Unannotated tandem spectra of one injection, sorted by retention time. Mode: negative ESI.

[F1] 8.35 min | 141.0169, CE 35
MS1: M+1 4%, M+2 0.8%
```
(59.0134, 100%)
```

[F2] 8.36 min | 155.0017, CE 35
```
(59.0134, 100%)
```

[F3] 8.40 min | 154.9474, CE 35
```
(59.0134, 100%)
```

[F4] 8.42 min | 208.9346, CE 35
```
(68.9953, 100%)
(112.9849, 23%)
(59.0134, 10%)
(44.9977, 5%)
(127.0507, 4%)
(139.8379, 4%)
(105.9504, 3%)
(44.9921, 3%)
```

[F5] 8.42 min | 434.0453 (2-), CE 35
```
(95.9756, 100%)
(121.9912, 83%)
(434.0438, 61%)
(103.0396, 41%)
(394.0648, 27%)
(79.9569, 23%)
(252.0552, 20%)
(209.0130, 18%)
(250.0395, 11%)
(343.0491, 9%)
```

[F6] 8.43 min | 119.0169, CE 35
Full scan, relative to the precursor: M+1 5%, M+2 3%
```
(59.0134, 100%)
```

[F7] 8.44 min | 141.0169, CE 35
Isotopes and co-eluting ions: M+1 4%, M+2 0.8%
```
(59.0134, 100%)
```

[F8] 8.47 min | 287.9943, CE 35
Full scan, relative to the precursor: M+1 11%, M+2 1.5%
```
(59.0134, 100%)
(203.9722, 3%)
(143.9514, 3%)
```

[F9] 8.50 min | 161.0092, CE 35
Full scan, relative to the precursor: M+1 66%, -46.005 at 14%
```
(73.0291, 100%)
(59.0134, 39%)
(71.0134, 8%)
(43.0185, 6%)
(57.0341, 6%)
(85.0290, 5%)
(41.0028, 4%)
(101.0240, 4%)
```

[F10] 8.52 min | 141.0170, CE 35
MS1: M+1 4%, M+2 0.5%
```
(59.0134, 100%)
```

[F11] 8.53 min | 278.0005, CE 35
```
(104.0348, 100%)
(74.0243, 34%)
```

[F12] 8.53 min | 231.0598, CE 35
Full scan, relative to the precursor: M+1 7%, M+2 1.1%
```
(104.0348, 100%)
(74.0243, 53%)
```

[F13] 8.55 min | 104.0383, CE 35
```
(74.0243, 100%)
(104.0348, 15%)
```

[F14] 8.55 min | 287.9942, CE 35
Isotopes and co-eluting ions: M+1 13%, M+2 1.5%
```
(59.0134, 100%)
(145.0611, 4%)
(104.0349, 3%)
```

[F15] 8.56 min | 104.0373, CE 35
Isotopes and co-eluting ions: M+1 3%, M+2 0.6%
```
(74.0243, 100%)
(104.0348, 15%)
```

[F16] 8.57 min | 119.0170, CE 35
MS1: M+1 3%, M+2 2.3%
```
(59.0134, 100%)
```

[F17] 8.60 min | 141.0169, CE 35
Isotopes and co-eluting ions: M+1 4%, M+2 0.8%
```
(59.0134, 100%)
```

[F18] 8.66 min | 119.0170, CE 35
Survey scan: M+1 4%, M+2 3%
```
(59.0134, 100%)
```

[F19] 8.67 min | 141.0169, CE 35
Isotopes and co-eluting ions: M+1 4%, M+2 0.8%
```
(59.0134, 100%)
```

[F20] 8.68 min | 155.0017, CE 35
```
(59.0134, 100%)
```

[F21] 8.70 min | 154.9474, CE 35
```
(59.0134, 100%)
```

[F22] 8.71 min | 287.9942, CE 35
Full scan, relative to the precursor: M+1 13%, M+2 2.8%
```
(59.0134, 100%)
(68.9953, 5%)
(112.9850, 4%)
(143.9513, 3%)
```

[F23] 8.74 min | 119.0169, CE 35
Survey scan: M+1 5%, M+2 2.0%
```
(59.0134, 100%)
```

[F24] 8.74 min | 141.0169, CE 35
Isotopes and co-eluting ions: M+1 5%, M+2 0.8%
```
(59.0134, 100%)
```

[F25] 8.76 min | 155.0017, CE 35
```
(59.0134, 100%)
```

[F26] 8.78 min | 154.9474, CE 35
```
(59.0134, 100%)
```

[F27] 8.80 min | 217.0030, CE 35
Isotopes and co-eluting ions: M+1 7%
```
(59.0134, 100%)
(61.9879, 4%)
(174.9917, 4%)
```

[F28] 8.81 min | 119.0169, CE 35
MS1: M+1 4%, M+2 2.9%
```
(59.0134, 100%)
```

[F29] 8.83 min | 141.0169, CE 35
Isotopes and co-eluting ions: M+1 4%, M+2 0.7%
```
(59.0134, 100%)
```

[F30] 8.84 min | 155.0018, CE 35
```
(59.0134, 100%)
```

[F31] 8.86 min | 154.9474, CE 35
```
(59.0134, 100%)
(93.0453, 4%)
```

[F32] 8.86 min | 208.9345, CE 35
```
(68.9954, 100%)
(112.9850, 29%)
(59.0134, 8%)
(132.1530, 3%)
(104.0033, 3%)
```

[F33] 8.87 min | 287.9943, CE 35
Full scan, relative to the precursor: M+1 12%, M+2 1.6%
```
(59.0134, 100%)
(112.9850, 4%)
(68.9953, 4%)
```

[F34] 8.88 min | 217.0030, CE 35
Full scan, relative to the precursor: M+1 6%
```
(59.0134, 100%)
(61.9880, 8%)
(174.9916, 5%)
```

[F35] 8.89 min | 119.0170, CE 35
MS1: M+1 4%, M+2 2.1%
```
(59.0134, 100%)
```

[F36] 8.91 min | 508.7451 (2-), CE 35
```
(508.7437, 100%)
(499.7385, 78%)
(491.2252, 49%)
(96.0086, 40%)
(113.0351, 31%)
(500.2400, 26%)
(131.0820, 23%)
(491.7263, 18%)
(173.1037, 15%)
(276.6298, 14%)
```

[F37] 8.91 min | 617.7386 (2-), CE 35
```
(617.7358, 100%)
(283.1405, 25%)
(608.7315, 23%)
(265.1301, 18%)
(479.1928, 11%)
(397.1834, 11%)
(609.2297, 9%)
(184.0725, 5%)
(127.0511, 5%)
(164.0715, 5%)
```

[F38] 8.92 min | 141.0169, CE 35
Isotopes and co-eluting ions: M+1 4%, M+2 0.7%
```
(59.0134, 100%)
```

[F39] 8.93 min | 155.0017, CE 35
```
(59.0134, 100%)
```

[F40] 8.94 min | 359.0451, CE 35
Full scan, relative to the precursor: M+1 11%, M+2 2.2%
```
(168.0271, 100%)
(100.0399, 18%)
(359.0437, 7%)
(140.0323, 5%)
```

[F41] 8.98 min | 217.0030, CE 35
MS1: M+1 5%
```
(59.0134, 100%)
(61.9879, 10%)
(174.9917, 5%)
```

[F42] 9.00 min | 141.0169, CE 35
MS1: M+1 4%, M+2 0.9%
```
(59.0134, 100%)
```

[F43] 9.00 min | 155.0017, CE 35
```
(59.0134, 100%)
```

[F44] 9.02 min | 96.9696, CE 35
```
(78.9586, 100%)
(76.9696, 8%)
(96.9691, 6%)
```

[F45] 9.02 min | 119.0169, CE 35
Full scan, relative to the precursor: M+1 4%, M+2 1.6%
```
(59.0134, 100%)
```

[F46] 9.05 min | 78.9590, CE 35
```
(78.9586, 100%)
(62.9638, 8%)
(48.7877, 7%)
(66.9312, 7%)
(41.8548, 6%)
(54.0320, 6%)
(69.1415, 6%)
(53.1161, 6%)
```

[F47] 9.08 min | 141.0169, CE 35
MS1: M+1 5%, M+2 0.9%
```
(59.0134, 100%)
```

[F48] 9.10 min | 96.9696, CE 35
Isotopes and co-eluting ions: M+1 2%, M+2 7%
```
(78.9586, 100%)
(76.9696, 9%)
(96.9691, 5%)
```

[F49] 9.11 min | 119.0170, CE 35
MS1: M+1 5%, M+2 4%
```
(59.0134, 100%)
```

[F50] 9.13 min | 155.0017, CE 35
```
(59.0135, 100%)
```

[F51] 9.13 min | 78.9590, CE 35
```
(78.9586, 100%)
(61.0177, 7%)
(57.8571, 6%)
(61.3500, 5%)
(59.0136, 5%)
(40.7392, 5%)
(66.7981, 5%)
(69.3843, 5%)
(76.0746, 5%)
```

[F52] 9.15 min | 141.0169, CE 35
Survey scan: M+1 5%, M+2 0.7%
```
(59.0134, 100%)
```

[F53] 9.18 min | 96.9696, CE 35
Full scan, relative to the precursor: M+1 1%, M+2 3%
```
(78.9586, 100%)
(76.9696, 6%)
(96.9691, 6%)
(79.9569, 4%)
```

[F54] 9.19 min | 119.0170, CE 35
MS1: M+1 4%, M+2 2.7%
```
(59.0134, 100%)
```

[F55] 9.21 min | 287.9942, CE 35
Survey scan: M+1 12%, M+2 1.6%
```
(59.0134, 100%)
(143.9513, 3%)
```

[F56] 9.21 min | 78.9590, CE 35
```
(78.9586, 100%)
(68.2499, 6%)
(60.5081, 6%)
(60.0170, 6%)
```

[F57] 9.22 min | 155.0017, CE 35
```
(59.0134, 100%)
```

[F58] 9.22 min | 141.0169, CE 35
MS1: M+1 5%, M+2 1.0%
```
(59.0134, 100%)
```

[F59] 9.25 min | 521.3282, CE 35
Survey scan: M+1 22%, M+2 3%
```
(173.1037, 100%)
(131.0820, 25%)
```

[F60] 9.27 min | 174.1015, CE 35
```
(132.0853, 100%)
(131.0820, 35%)
(41.0141, 25%)
(132.0793, 13%)
(42.0174, 3%)
(115.0588, 3%)
```

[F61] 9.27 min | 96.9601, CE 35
```
(96.9596, 100%)
(79.9569, 63%)
(78.9586, 47%)
(76.9696, 4%)
```

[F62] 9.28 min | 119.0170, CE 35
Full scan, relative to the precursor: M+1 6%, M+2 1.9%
```
(59.0134, 100%)
```

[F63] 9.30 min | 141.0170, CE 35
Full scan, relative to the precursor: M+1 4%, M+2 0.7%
```
(59.0134, 100%)
```

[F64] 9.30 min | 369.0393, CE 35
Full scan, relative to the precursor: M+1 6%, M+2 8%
```
(96.9596, 100%)
(194.9267, 14%)
```

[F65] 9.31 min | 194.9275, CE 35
```
(96.9596, 100%)
(89.0209, 26%)
(113.0208, 24%)
(114.0270, 17%)
(88.0479, 16%)
(88.0146, 13%)
(112.0145, 10%)
(89.0541, 8%)
(60.0530, 7%)
(61.0593, 6%)
```

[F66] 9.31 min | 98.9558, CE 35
```
(98.9554, 100%)
(81.9527, 61%)
(79.9569, 3%)
```

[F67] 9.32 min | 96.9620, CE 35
```
(96.9596, 100%)
(79.9569, 56%)
(78.9587, 6%)
```

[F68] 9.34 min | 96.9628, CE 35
```
(96.9596, 100%)
(79.9569, 58%)
(78.9586, 39%)
(76.9696, 2%)
```

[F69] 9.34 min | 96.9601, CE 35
```
(96.9596, 100%)
(79.9569, 59%)
(78.9586, 55%)
(76.9696, 3%)
```

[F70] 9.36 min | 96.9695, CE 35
```
(78.9586, 100%)
(79.9569, 76%)
(76.9696, 7%)
```

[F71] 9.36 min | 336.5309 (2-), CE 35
```
(103.0396, 100%)
(120.0119, 87%)
(96.9596, 86%)
(74.0066, 45%)
(216.9084, 29%)
(173.1036, 18%)
(131.0820, 16%)
(95.9756, 13%)
(259.0941, 13%)
(86.0244, 10%)
```

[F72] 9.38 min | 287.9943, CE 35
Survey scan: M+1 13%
```
(59.0134, 100%)
(143.9515, 3%)
```

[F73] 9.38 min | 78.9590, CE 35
```
(78.9586, 100%)
(60.0169, 14%)
(54.6531, 8%)
(68.5024, 8%)
(61.0178, 8%)
(50.7275, 8%)
(48.9990, 8%)
(49.0828, 8%)
(74.3626, 8%)
(74.3225, 8%)
```

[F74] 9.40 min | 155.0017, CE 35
```
(59.0134, 100%)
```

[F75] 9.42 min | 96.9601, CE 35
```
(78.9586, 100%)
(96.9596, 50%)
(79.9569, 30%)
(76.9696, 8%)
```

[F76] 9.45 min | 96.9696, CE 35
```
(78.9586, 100%)
(79.9569, 20%)
(76.9696, 8%)
(96.9691, 6%)
```

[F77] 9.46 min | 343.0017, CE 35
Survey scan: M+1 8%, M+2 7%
```
(173.9658, 100%)
(64.9521, 84%)
(141.9938, 52%)
(260.9975, 38%)
(86.9340, 27%)
(63.9442, 20%)
(112.9850, 12%)
(68.9954, 10%)
(74.0066, 7%)
(59.0135, 5%)
```

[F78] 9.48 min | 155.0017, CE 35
```
(59.0134, 100%)
```

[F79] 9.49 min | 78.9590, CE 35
```
(78.9586, 100%)
(61.0179, 13%)
(60.0169, 11%)
(52.8632, 10%)
(73.5657, 10%)
(47.1066, 9%)
(53.5188, 9%)
(55.4719, 9%)
(49.3321, 9%)
(46.7782, 8%)
```

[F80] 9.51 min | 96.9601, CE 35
```
(78.9586, 100%)
(96.9596, 16%)
(79.9569, 9%)
(76.9696, 7%)
```

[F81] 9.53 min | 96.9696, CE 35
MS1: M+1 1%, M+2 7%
```
(78.9586, 100%)
(79.9569, 8%)
(76.9696, 7%)
(96.9691, 5%)
```

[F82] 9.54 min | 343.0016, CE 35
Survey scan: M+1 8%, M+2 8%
```
(173.9658, 100%)
(64.9521, 92%)
(141.9938, 61%)
(260.9975, 54%)
(86.9339, 25%)
(63.9443, 21%)
(112.9850, 20%)
(68.9953, 17%)
(78.9586, 14%)
(283.2628, 10%)
```

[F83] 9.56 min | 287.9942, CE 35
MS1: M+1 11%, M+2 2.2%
```
(59.0134, 100%)
(112.9851, 6%)
(68.9954, 6%)
(143.9515, 4%)
```

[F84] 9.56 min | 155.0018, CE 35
```
(59.0134, 100%)
```

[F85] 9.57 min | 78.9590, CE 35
```
(78.9586, 100%)
(60.0168, 13%)
(50.7283, 10%)
(43.4386, 9%)
(48.4405, 9%)
(45.4332, 8%)
(46.1538, 8%)
```

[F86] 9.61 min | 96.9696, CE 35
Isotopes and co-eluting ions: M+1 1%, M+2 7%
```
(78.9586, 100%)
(96.9691, 6%)
(76.9696, 6%)
(79.9570, 5%)
```

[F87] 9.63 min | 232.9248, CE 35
```
(59.0134, 100%)
(154.9467, 17%)
(214.9134, 5%)
(172.9574, 5%)
(76.9696, 4%)
```

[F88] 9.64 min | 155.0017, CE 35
```
(59.0134, 100%)
```

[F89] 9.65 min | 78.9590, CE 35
```
(78.9586, 100%)
(60.0169, 11%)
(58.1223, 9%)
(70.8836, 9%)
(63.4805, 9%)
(67.0721, 8%)
(75.4938, 8%)
(70.8859, 8%)
(63.6793, 8%)
(73.7953, 8%)
```

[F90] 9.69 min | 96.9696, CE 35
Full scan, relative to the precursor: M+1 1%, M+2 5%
```
(78.9586, 100%)
(76.9696, 6%)
(96.9691, 5%)
(79.9569, 4%)
```

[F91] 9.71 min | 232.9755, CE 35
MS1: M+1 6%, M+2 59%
```
(59.0134, 100%)
(154.9468, 6%)
```

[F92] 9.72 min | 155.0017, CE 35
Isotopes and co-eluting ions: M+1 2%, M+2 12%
```
(59.0134, 100%)
```

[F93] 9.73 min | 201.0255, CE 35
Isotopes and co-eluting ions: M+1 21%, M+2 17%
```
(59.0134, 100%)
```

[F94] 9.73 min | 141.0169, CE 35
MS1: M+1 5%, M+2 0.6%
```
(59.0134, 100%)
```

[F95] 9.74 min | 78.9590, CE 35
```
(78.9586, 100%)
(61.0177, 15%)
(60.0169, 14%)
(52.6760, 13%)
(73.9611, 12%)
(55.3705, 10%)
(61.3366, 10%)
```

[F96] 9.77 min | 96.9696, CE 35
```
(78.9586, 100%)
(96.9691, 6%)
(79.9569, 3%)
```

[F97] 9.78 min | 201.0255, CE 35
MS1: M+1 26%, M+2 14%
```
(59.0134, 100%)
(60.0168, 13%)
```

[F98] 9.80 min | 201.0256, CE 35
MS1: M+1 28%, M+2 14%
```
(59.0134, 100%)
(61.0177, 3%)
```

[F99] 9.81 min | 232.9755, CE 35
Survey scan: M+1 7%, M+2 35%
```
(59.0134, 100%)
```

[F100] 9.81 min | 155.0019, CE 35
```
(59.0134, 100%)
```

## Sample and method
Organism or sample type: Homo sapiens
Instrument: Thermo Orbitrap Fusion Lumos Tribrid
Study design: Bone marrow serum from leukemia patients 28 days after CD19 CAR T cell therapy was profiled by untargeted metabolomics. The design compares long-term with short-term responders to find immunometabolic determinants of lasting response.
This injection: treatment: CD19 CAR T cell therapy; method: HILIC negative; time: day 28 after CAR T infusion; material: bone marrow serum; clinical group: leukemia, long-term responder to CD19 CAR T therapy
Study: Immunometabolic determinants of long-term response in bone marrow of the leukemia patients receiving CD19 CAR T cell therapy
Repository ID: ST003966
